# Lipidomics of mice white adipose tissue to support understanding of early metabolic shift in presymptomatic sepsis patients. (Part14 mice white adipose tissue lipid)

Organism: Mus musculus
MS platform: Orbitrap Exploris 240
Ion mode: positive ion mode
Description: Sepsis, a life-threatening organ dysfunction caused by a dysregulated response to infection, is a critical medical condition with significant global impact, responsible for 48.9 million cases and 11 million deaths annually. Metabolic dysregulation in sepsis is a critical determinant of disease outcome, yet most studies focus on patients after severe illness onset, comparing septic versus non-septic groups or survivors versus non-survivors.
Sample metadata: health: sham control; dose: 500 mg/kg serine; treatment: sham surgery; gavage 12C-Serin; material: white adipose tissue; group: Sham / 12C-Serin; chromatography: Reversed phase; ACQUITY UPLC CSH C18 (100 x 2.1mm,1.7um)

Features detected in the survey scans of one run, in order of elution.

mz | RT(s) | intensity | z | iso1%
926.079 | 486 | 2.6e6 | - | -
950.283 | 486 | 2.5e6 | - | -
447.118 | 486 | 1.7e6 | - | -
227.447 | 486 | 1.5e6 | - | -
231.442 | 486 | 1.2e6 | - | -
653.124 | 487 | 6.1e6 | - | -
308.026 | 487 | 4.7e6 | - | -
970.315 | 487 | 4.7e6 | - | -
761.201 | 487 | 2.4e6 | - | -
975.280 | 487 | 2.4e6 | - | -
231.814 | 487 | 1.4e6 | - | -
203.086 | 488 | 7.9e6 | - | -
833.224 | 488 | 5.6e6 | 1 | 84
933.268 | 488 | 3.3e6 | - | -
248.059 | 488 | 2.0e6 | - | -
655.123 | 488 | 3.1e6 | - | -
836.223 | 489 | 2.9e6 | - | -
879.284 | 489 | 2.0e6 | - | -
702.211 | 489 | 3.0e6 | - | -
744.260 | 489 | 2.1e6 | - | -
388.394 | 490 | 1.3e6 | - | -
297.083 | 490 | 1.2e6 | - | -
628.194 | 491 | 2.4e6 | - | -
767.540 | 491 | 2.4e6 | - | -
971.314 | 491 | 1.5e6 | - | -
238.099 | 491 | 1.4e6 | - | -
759.573 | 491 | 1.1e6 | - | -
745.261 | 492 | 1.3e6 | - | -
746.152 | 493 | 3.1e6 | - | -
766.538 | 493 | 4.7e6 | - | -
899.275 | 493 | 1.2e6 | - | -
630.193 | 493 | 9.4e5 | 1 | 64
837.216 | 494 | 8.0e5 | - | -
727.144 | 494 | 7.8e5 | - | -
878.243 | 495 | 3.3e6 | 1 | 73
747.150 | 495 | 2.6e6 | 1 | 53
866.246 | 495 | 1.8e6 | 1 | 78
862.183 | 495 | 1.1e6 | - | -
775.595 | 495 | 1.1e6 | 1 | 70
580.493 | 495 | 6.9e5 | - | -
